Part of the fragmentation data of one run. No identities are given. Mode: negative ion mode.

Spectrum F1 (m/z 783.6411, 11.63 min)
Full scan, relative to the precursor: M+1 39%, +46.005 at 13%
{"ms2": {"78.958": 999,"168.043": 742,"783.640": 275,"335.261": 143,"336.263": 128,"349.278": 35,"60.941": 34,"702.164": 31,"350.278": 27}}

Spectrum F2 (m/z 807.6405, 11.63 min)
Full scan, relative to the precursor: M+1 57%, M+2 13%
{"ms2": {"78.958": 999,"168.043": 679,"807.640": 282,"255.234": 56,"59.013": 38,"60.938": 33,"283.264": 23,"89.024": 23,"702.199": 21}}

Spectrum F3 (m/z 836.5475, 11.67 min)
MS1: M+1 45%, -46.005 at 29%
{"ms2": {"283.265": 999,"152.995": 504,"78.958": 316,"419.257": 154,"329.249": 92,"437.267": 78,"284.268": 59,"701.761": 58,"60.941": 57,"96.969": 44,"281.244": 33,"285.267": 31,"749.509": 28,"60.944": 26,"349.419": 26,"81.096": 26,"164.079": 25,"222.967": 24}}

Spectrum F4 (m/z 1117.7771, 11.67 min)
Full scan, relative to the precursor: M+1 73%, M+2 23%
{"ms2": {"290.089": 999,"87.008": 636,"215.066": 368,"126.055": 119,"142.050": 117,"113.024": 105,"83.013": 84,"138.056": 71,"100.040": 63,"154.051": 63,"215.092": 50,"85.029": 47,"101.024": 46,"89.023": 43,"170.046": 42,"150.056": 40,"336.025": 38,"168.066": 37,"838.345": 37,"337.350": 36,"1093.160": 32,"114.055": 31}}

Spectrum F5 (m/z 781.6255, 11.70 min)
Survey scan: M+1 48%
{"ms2": {"78.958": 999,"168.043": 692,"781.625": 282,"335.259": 66,"332.269": 20}}

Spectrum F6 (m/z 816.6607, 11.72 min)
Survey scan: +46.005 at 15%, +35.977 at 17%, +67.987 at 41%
{"ms2": {"59.013": 999,"89.023": 944,"78.958": 815,"396.349": 475,"168.043": 468,"101.024": 440,"71.013": 439,"119.034": 283,"281.248": 272,"113.024": 226,"816.661": 193,"295.302": 179,"60.944": 127,"702.526": 78,"309.279": 63,"85.028": 63,"179.055": 63,"341.309": 62,"169.047": 62,"57.928": 60,"95.882": 60,"806.625": 60}}

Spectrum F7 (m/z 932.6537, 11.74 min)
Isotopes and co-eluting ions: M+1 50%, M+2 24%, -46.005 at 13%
{"ms2": {"932.654": 999,"96.959": 834,"301.710": 97,"702.564": 82,"394.811": 66,"241.002": 62,"101.023": 55,"310.060": 55,"71.013": 52,"455.186": 51,"67.083": 49}}

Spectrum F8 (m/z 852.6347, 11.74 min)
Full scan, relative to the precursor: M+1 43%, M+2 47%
{"ms2": {"89.024": 999,"396.349": 455,"71.013": 372,"119.034": 363,"101.023": 349,"60.943": 340,"703.238": 225,"703.362": 197,"113.023": 188,"349.275": 182,"816.657": 172,"539.559": 145,"95.013": 136,"213.014": 129,"271.288": 121,"415.996": 117,"198.050": 113}}

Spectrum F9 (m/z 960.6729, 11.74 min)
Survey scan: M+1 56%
{"ms2": {"365.343": 999,"327.233": 767,"283.243": 324,"703.372": 128,"78.958": 118,"590.420": 110,"168.042": 110,"703.251": 86,"229.196": 82,"294.271": 68,"115.919": 61}}

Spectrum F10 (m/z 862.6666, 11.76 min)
{"ms2": {"213.015": 999,"702.697": 897,"60.944": 853,"60.941": 739,"255.178": 449,"755.583": 443,"317.985": 400}}

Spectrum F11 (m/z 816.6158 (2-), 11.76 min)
{"ms2": {"59.013": 999,"89.023": 902,"71.013": 417,"396.348": 356,"101.023": 332,"281.250": 283,"119.034": 252,"113.023": 239,"78.958": 220,"168.043": 167,"295.301": 160,"60.939": 103,"702.227": 72,"149.045": 67,"179.056": 66,"301.653": 52,"722.921": 44,"73.039": 41,"72.808": 39,"162.613": 36,"146.559": 36,"101.098": 35}}

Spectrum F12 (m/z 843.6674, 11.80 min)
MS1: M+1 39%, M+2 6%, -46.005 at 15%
{"ms2": {"168.043": 999,"78.958": 959,"89.023": 716,"59.013": 643,"783.642": 574,"71.013": 333,"60.943": 227,"101.024": 184,"436.380": 173,"701.330": 146,"113.024": 132,"119.034": 114,"437.384": 112,"449.519": 107,"473.091": 94,"109.035": 88,"582.606": 86,"250.912": 85,"693.066": 84,"125.980": 81,"251.193": 81,"104.130": 76}}

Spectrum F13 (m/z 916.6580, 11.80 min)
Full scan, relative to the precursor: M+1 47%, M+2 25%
{"ms2": {"916.659": 999,"96.959": 892,"701.381": 74,"701.504": 63,"102.126": 38}}

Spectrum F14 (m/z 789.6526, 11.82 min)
{"ms2": {"78.958": 999,"168.043": 651,"283.265": 363,"284.268": 285,"152.995": 260,"281.250": 145,"789.653": 118,"282.254": 96,"731.691": 71,"329.251": 70,"419.257": 56,"60.942": 44,"702.404": 43,"255.235": 41,"327.236": 41,"438.272": 40,"420.262": 40,"702.525": 39,"96.969": 28,"248.975": 28,"145.897": 27,"354.101": 26}}

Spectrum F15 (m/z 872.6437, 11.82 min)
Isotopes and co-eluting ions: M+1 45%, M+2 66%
{"ms2": {"279.233": 999,"325.312": 330,"60.942": 174,"78.958": 159,"281.248": 132,"307.264": 116,"297.281": 114,"812.610": 111,"701.880": 92,"267.233": 92,"215.843": 66,"295.265": 62,"61.987": 61,"224.068": 56}}

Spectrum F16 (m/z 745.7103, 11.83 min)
{"ms2": {"281.249": 999,"745.721": 815,"282.253": 781,"78.958": 665,"168.043": 406,"283.264": 341,"255.234": 325,"284.268": 243,"701.720": 118,"60.939": 108,"256.237": 77,"727.707": 75,"140.011": 50,"61.987": 35,"196.037": 35,"599.219": 35,"431.829": 35,"374.160": 33,"208.880": 33,"282.289": 32}}

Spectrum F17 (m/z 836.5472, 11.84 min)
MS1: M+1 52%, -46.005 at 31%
{"ms2": {"283.265": 999,"152.995": 565,"78.958": 349,"61.987": 232,"419.258": 182,"329.249": 92,"301.703": 85,"437.268": 76,"96.969": 52,"60.944": 50,"284.270": 48,"60.941": 46,"261.226": 33,"218.926": 32,"749.510": 32,"110.019": 31,"168.042": 28,"155.908": 26,"93.892": 26,"94.985": 25}}

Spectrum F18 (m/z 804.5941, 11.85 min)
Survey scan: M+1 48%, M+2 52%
{"ms2": {"281.249": 999,"255.234": 470,"357.281": 436,"327.235": 278,"78.958": 257,"60.940": 176,"494.363": 161,"283.243": 125,"701.451": 117,"60.943": 92,"245.980": 86,"267.270": 81,"76.013": 81,"395.816": 77,"96.067": 77}}

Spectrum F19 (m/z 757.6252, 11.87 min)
{"ms2": {"78.958": 999,"168.043": 666,"757.624": 386,"301.704": 45,"60.943": 42,"702.239": 27,"96.968": 24}}

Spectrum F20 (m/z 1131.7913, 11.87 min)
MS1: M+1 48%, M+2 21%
{"ms2": {"290.089": 999,"87.008": 627,"1131.781": 124,"126.055": 112,"142.050": 109,"301.703": 85,"89.023": 84,"113.024": 79,"138.055": 78,"83.013": 65,"702.280": 61,"100.040": 58,"85.028": 57,"154.050": 41,"105.899": 39,"325.085": 36,"81.034": 34}}

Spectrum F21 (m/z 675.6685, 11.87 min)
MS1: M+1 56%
{"ms2": {"675.667": 999,"60.940": 33,"88.883": 19,"268.995": 16,"357.355": 15,"102.015": 14,"146.888": 13}}

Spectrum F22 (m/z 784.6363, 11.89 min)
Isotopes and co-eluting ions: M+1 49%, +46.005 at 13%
{"ms2": {"78.958": 999,"59.013": 672,"168.043": 561,"89.024": 489,"281.249": 404,"307.265": 395,"784.643": 322,"101.024": 225,"71.013": 209,"119.035": 175,"335.297": 157,"60.942": 156,"267.234": 137,"164.835": 135,"295.267": 123,"152.996": 119,"604.571": 118,"279.235": 115,"113.024": 111,"323.296": 108,"701.472": 97,"309.280": 92}}

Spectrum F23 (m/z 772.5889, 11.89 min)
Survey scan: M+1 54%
{"ms2": {"281.249": 999,"283.265": 378,"78.958": 113,"255.232": 89,"168.043": 88,"309.280": 81,"60.945": 39,"705.755": 31,"283.231": 28,"224.070": 23}}

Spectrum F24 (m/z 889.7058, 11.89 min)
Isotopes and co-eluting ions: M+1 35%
{"ms2": {"78.958": 999,"96.959": 897,"168.042": 855,"829.682": 397,"61.987": 373,"702.440": 81,"392.933": 64,"118.960": 54,"74.092": 53,"241.006": 52}}

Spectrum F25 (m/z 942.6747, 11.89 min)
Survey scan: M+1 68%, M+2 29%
{"ms2": {"942.676": 999,"96.959": 916,"702.507": 135,"758.089": 60,"371.749": 57,"194.037": 54,"121.858": 54,"214.204": 51}}

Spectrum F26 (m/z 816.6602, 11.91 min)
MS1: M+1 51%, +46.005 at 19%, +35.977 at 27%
{"ms2": {"59.013": 999,"89.023": 812,"410.366": 417,"101.024": 352,"71.013": 332,"119.034": 289,"309.317": 114,"60.941": 105,"113.023": 93,"60.944": 82,"701.507": 74,"451.043": 66,"470.520": 65,"181.812": 59,"364.117": 58}}

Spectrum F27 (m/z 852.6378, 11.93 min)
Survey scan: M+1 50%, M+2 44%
{"ms2": {"89.023": 999,"410.364": 501,"101.024": 500,"71.013": 407,"816.646": 321,"60.942": 315,"60.946": 313,"119.034": 302,"255.233": 280,"113.023": 257,"60.938": 253,"213.014": 241,"751.386": 208,"495.250": 203,"61.987": 201,"445.896": 194,"702.386": 193,"78.958": 181,"444.080": 157}}

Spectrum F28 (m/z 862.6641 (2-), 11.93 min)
{"ms2": {"435.019": 999,"347.008": 486,"144.664": 423,"310.507": 417,"201.043": 397,"204.965": 386,"434.018": 370,"784.696": 361,"125.014": 354,"224.712": 349,"170.192": 338,"173.009": 328}}

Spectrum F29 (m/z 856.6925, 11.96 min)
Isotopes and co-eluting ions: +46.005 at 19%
{"ms2": {"89.023": 999,"436.380": 450,"71.013": 450,"101.023": 410,"119.034": 323,"113.024": 252,"335.332": 229,"78.958": 201,"702.563": 123,"152.995": 119,"283.265": 113,"60.944": 108,"168.042": 100,"381.338": 73,"179.056": 56,"229.017": 53,"149.046": 52,"60.941": 52,"192.012": 49,"85.028": 45}}

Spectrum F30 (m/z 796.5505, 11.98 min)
{"ms2": {"281.249": 999,"349.275": 699,"78.958": 303,"168.043": 106,"464.317": 82,"335.260": 68,"140.012": 57,"60.939": 49,"728.564": 49,"446.306": 36,"196.039": 35,"277.219": 33,"267.270": 28,"355.233": 21}}

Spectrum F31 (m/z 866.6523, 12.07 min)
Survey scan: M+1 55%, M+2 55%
{"ms2": {"89.023": 999,"349.276": 911,"410.364": 488,"60.944": 474,"101.024": 415,"702.465": 411,"71.013": 364,"113.024": 296,"119.034": 274,"179.055": 189,"337.312": 182,"247.298": 179,"143.849": 174,"108.995": 139}}

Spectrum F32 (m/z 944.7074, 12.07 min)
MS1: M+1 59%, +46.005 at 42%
{"ms2": {"89.023": 999,"71.013": 564,"101.024": 478,"113.023": 344,"119.034": 255,"179.056": 172,"143.035": 125,"161.046": 120,"85.029": 117,"112.985": 117,"702.096": 101,"97.029": 90,"620.605": 88,"131.034": 82,"630.315": 78,"73.029": 76,"782.662": 72,"340.218": 68,"78.958": 66,"76.894": 64,"889.313": 61,"746.434": 61}}

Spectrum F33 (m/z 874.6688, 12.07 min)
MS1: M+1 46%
{"ms2": {"61.987": 999,"78.958": 71,"712.123": 57,"168.043": 50,"60.950": 48,"797.657": 34}}

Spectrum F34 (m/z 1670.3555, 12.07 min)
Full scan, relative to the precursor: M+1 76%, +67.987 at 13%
{"ms2": {"797.656": 999,"168.043": 515,"712.233": 66,"798.675": 23,"301.649": 21,"527.707": 20}}

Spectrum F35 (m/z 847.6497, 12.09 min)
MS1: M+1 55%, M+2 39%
{"ms2": {"78.958": 999,"168.043": 856,"797.655": 614,"60.945": 92,"60.942": 75,"702.193": 59,"59.013": 51,"702.316": 51,"721.653": 42,"322.197": 39,"467.875": 38}}

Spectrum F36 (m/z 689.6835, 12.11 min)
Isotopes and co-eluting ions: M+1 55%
{"ms2": {"689.683": 999,"60.940": 31,"57.034": 25,"129.022": 16,"297.308": 16,"231.177": 15}}

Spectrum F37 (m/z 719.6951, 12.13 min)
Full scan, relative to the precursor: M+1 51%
{"ms2": {"719.696": 999,"701.683": 219,"657.694": 159,"60.940": 82,"255.234": 81,"270.253": 68,"256.237": 46,"144.872": 41,"269.251": 38,"162.083": 28,"53.944": 28,"94.065": 27,"645.775": 26}}

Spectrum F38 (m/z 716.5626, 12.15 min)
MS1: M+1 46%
{"ms2": {"269.249": 999,"255.233": 152,"78.958": 51,"464.313": 42,"716.566": 33,"60.944": 32,"140.011": 32,"196.037": 21}}

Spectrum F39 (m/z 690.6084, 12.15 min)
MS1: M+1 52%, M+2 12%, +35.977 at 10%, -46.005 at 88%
{"ms2": {"388.360": 999,"60.940": 803,"644.603": 456,"237.222": 330,"263.239": 295,"321.355": 294,"62.930": 250,"656.044": 241,"299.718": 240,"167.176": 233}}

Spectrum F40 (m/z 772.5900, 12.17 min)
{"ms2": {"78.958": 999,"168.043": 576,"309.280": 159,"283.265": 67,"281.250": 58,"169.046": 38}}

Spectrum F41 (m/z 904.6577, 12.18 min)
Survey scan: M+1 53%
{"ms2": {"904.659": 999,"96.959": 840,"702.798": 111,"281.251": 65,"588.967": 58,"321.244": 55,"66.909": 54,"78.958": 53,"383.299": 53,"753.517": 53,"559.095": 49,"65.016": 49}}

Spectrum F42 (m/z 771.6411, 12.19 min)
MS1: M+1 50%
{"ms2": {"78.958": 999,"168.043": 770,"771.640": 395,"60.944": 33,"309.281": 23}}

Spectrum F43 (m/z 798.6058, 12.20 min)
{"ms2": {"59.013": 999,"89.023": 870,"78.958": 837,"281.249": 631,"168.043": 619,"337.311": 391,"71.013": 388,"101.024": 380,"119.034": 241,"113.024": 185,"301.705": 132,"618.586": 115,"60.944": 103,"309.282": 98,"280.264": 83,"309.318": 77,"702.221": 74,"702.339": 71,"299.213": 69,"85.029": 68,"302.836": 64,"593.870": 58}}

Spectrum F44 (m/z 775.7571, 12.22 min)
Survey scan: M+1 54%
{"ms2": {"717.714": 999,"757.740": 421,"775.763": 325,"78.958": 296,"73.028": 225,"282.253": 179,"701.393": 172,"57.034": 157,"309.281": 150,"283.264": 142,"310.285": 131,"255.233": 124,"311.292": 115,"60.944": 114,"269.248": 98,"312.300": 97,"152.995": 96,"60.942": 95,"281.247": 93,"284.268": 89,"729.858": 78,"746.386": 73}}

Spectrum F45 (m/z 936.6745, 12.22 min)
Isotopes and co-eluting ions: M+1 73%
{"ms2": {"367.357": 999,"301.218": 993,"329.250": 424,"936.673": 297,"339.329": 278,"701.375": 258,"257.228": 244,"833.985": 199,"833.811": 189,"514.049": 188,"89.981": 185,"130.051": 172,"78.958": 171}}

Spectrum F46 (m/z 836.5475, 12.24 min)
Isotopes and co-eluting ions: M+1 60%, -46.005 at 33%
{"ms2": {"283.265": 999,"152.995": 594,"78.958": 416,"419.256": 214,"168.042": 104,"329.249": 101,"284.268": 75,"437.267": 75,"59.013": 59,"749.511": 53,"283.301": 52,"60.943": 46,"702.264": 42,"96.969": 37,"89.024": 32,"160.840": 32,"61.987": 31,"285.263": 27,"731.543": 27,"651.273": 26,"516.448": 25,"169.861": 24}}

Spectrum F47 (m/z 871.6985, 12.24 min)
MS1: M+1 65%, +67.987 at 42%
{"ms2": {"78.958": 999,"168.043": 776,"61.987": 680,"811.673": 492,"60.945": 93,"702.005": 63,"60.942": 55,"575.627": 53,"623.071": 47,"413.143": 46,"152.113": 45,"595.605": 43,"121.054": 41}}

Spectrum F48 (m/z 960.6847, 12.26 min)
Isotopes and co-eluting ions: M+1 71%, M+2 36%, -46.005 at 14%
{"ms2": {"960.684": 999,"96.959": 803,"89.024": 81,"79.956": 67,"702.576": 53,"702.454": 49,"71.013": 41}}

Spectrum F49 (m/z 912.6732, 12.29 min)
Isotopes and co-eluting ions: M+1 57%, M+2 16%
{"ms2": {"277.218": 999,"367.358": 460,"279.234": 193,"305.250": 151,"301.703": 97,"852.646": 90,"78.958": 87,"339.329": 72,"734.078": 60,"365.342": 55,"75.968": 54,"701.771": 52,"334.781": 49,"168.043": 48,"68.994": 42}}

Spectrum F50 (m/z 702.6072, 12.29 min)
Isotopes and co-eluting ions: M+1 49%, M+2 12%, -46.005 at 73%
{"ms2": {"255.234": 999,"283.264": 825,"152.995": 711,"284.268": 641,"60.940": 533,"78.958": 524,"656.602": 445,"390.375": 420,"61.987": 245,"281.249": 233,"648.981": 206,"291.116": 200,"548.240": 186,"215.157": 184,"229.889": 179,"555.607": 172,"69.018": 169}}

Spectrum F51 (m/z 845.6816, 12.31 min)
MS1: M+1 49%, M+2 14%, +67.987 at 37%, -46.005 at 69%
{"ms2": {"78.958": 999,"168.043": 702,"785.659": 469,"61.987": 415,"59.013": 323,"89.023": 268,"101.024": 140,"60.944": 120,"71.013": 116,"113.024": 70,"425.385": 64,"701.527": 59,"424.381": 58,"269.864": 51,"174.990": 43,"217.173": 41}}

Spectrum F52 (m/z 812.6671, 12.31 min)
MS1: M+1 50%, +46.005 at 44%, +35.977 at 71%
{"ms2": {"78.958": 999,"59.013": 760,"89.023": 697,"168.043": 612,"71.013": 343,"812.674": 340,"101.024": 293,"119.034": 162,"113.023": 129,"60.943": 116,"632.601": 94,"283.264": 81,"701.556": 78,"349.275": 64,"169.045": 52,"311.034": 50,"685.966": 49,"294.281": 41,"91.077": 40,"61.983": 37}}

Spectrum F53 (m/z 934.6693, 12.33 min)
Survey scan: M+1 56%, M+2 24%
{"ms2": {"934.668": 999,"96.959": 730,"702.143": 69,"71.013": 53,"145.843": 47,"91.955": 41,"458.872": 41,"397.155": 39}}

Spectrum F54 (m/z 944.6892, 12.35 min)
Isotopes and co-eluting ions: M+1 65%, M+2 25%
{"ms2": {"944.687": 999,"96.959": 839,"701.935": 57,"343.744": 46}}

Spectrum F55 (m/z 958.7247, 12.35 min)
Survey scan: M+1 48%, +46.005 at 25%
{"ms2": {"89.023": 999,"71.013": 574,"101.023": 519,"113.024": 382,"112.985": 364,"119.034": 244,"143.034": 158,"161.045": 153,"179.056": 137,"702.415": 135,"85.028": 123,"73.029": 118,"330.183": 91,"68.995": 91,"634.614": 86,"752.430": 79,"511.885": 77,"601.265": 72,"131.035": 70,"941.288": 69,"250.175": 69,"95.013": 68}}

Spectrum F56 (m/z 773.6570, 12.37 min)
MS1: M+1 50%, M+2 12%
{"ms2": {"78.958": 999,"168.043": 704,"60.944": 26,"282.251": 20}}

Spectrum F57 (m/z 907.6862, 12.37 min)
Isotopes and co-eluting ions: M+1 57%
{"ms2": {"301.703": 999,"701.420": 678,"78.958": 455,"214.257": 422,"663.709": 420,"234.039": 415,"146.846": 397,"472.357": 363}}

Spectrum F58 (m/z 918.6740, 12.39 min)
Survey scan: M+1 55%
{"ms2": {"918.671": 999,"96.959": 818,"301.703": 103,"701.794": 83,"526.493": 41,"630.849": 39,"328.702": 37,"154.952": 37,"226.997": 36,"436.375": 35,"331.756": 34,"67.929": 33}}

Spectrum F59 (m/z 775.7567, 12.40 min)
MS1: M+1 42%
{"ms2": {"78.958": 999,"168.042": 570,"301.705": 154,"73.028": 124,"169.046": 113,"729.746": 112,"60.941": 110,"701.625": 106,"717.715": 89,"57.034": 83,"311.294": 83,"60.938": 77,"152.995": 74,"269.249": 63,"83.049": 62,"80.962": 60,"731.731": 60,"327.233": 54,"255.236": 51,"338.135": 48,"170.046": 47,"392.385": 46}}

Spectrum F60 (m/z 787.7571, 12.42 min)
{"ms2": {"78.958": 999,"168.043": 540,"283.264": 164,"281.249": 143,"787.768": 128,"169.047": 108,"282.252": 84,"152.995": 72,"170.046": 45,"80.962": 40,"743.765": 39,"60.943": 39,"769.761": 28,"60.946": 26,"320.888": 25,"96.969": 21}}

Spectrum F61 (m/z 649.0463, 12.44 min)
{"ms2": {"649.046": 999,"435.022": 203,"629.032": 39,"387.024": 28,"60.941": 27,"213.015": 26,"521.023": 20,"347.013": 20,"367.019": 18,"580.045": 15,"359.060": 12,"554.520": 12,"179.987": 10,"344.402": 10}}

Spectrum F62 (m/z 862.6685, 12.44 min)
{"ms2": {"60.943": 999,"213.014": 946,"701.561": 917,"60.946": 587,"298.236": 554,"124.077": 534,"264.770": 515}}

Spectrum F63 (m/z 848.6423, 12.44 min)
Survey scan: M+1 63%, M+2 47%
{"ms2": {"78.958": 999,"168.042": 489,"788.663": 396,"89.023": 233,"329.250": 214,"339.327": 203,"281.249": 201,"59.013": 194,"60.945": 183,"701.343": 172,"61.987": 159,"169.046": 158,"101.023": 155,"255.234": 152,"297.281": 125,"71.013": 118,"113.023": 105,"787.660": 100,"136.982": 97,"606.999": 96,"632.606": 94,"115.875": 89}}

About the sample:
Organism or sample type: Danio rerio
Mass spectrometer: Thermo Q Exactive HF-X Orbitrap
Preparation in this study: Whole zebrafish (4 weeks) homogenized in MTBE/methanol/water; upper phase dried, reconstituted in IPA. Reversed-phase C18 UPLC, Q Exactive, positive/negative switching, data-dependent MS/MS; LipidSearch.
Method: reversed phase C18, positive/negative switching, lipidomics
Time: 4 weeks
Material: muscle
Genotype: wild type
This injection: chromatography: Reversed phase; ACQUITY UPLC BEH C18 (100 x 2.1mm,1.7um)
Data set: Lipidomics of Tango2 Deficient and Wildtype Zebrafish Muscle Tissue
Repository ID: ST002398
